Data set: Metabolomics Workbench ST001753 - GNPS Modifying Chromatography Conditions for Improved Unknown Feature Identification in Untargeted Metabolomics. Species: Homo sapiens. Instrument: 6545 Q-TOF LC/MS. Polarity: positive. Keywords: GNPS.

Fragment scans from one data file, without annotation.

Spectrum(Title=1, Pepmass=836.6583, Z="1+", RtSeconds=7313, x=[836.6653, 777.5923, 776.5905, 653.6005, 653.5516, 185.0769, 184.0723, 146.9809, 144.0771, 86.0959], RelativeIntensity=[999, 121, 12, 38, 8, 9, 167, 8, 7, 43])

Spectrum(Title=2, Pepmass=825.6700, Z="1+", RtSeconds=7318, x=[523.8135, 523.3184, 185.0761, 184.0727], RelativeIntensity=[49, 64, 125, 999])

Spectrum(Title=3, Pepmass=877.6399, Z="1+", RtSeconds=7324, x=[877.6381, 810.6569, 809.6481, 750.5724], RelativeIntensity=[121, 164, 999, 66])

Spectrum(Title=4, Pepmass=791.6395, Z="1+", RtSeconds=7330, x=[791.6363, 353.2659, 308.2939, 187.0786, 186.0745, 185.0771, 184.0720], RelativeIntensity=[999, 47, 43, 34, 31, 86, 740])

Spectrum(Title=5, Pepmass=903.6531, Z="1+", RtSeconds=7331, x=[903.6479, 836.6664, 835.6644, 776.5883], RelativeIntensity=[114, 190, 999, 116])

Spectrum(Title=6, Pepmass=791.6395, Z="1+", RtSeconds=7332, x=[791.6368, 185.0807, 184.0726], RelativeIntensity=[999, 128, 722])

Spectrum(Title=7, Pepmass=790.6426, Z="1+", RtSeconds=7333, x=[790.6341, 186.0779, 185.0746, 184.0729], RelativeIntensity=[653, 88, 112, 999])

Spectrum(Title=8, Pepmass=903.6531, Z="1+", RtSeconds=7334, x=[903.6517, 836.6682, 835.6661, 776.5892], RelativeIntensity=[137, 135, 999, 84])

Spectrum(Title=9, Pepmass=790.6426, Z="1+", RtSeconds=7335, x=[790.6328, 186.0763, 185.0750, 184.0722], RelativeIntensity=[671, 64, 115, 999])

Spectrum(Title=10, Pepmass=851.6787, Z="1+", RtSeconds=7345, x=[851.6884, 792.5594, 783.5644, 668.5568, 185.0755, 184.0725, 104.1071, 46.0654], RelativeIntensity=[999, 20, 50, 20, 64, 484, 25, 20])

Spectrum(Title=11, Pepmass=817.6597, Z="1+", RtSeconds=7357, x=[817.6569, 187.0843, 186.0774, 185.0752, 184.0725], RelativeIntensity=[926, 40, 233, 325, 999])

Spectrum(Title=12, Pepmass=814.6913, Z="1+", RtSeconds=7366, x=[814.6848, 185.0755, 184.0725], RelativeIntensity=[504, 115, 999])
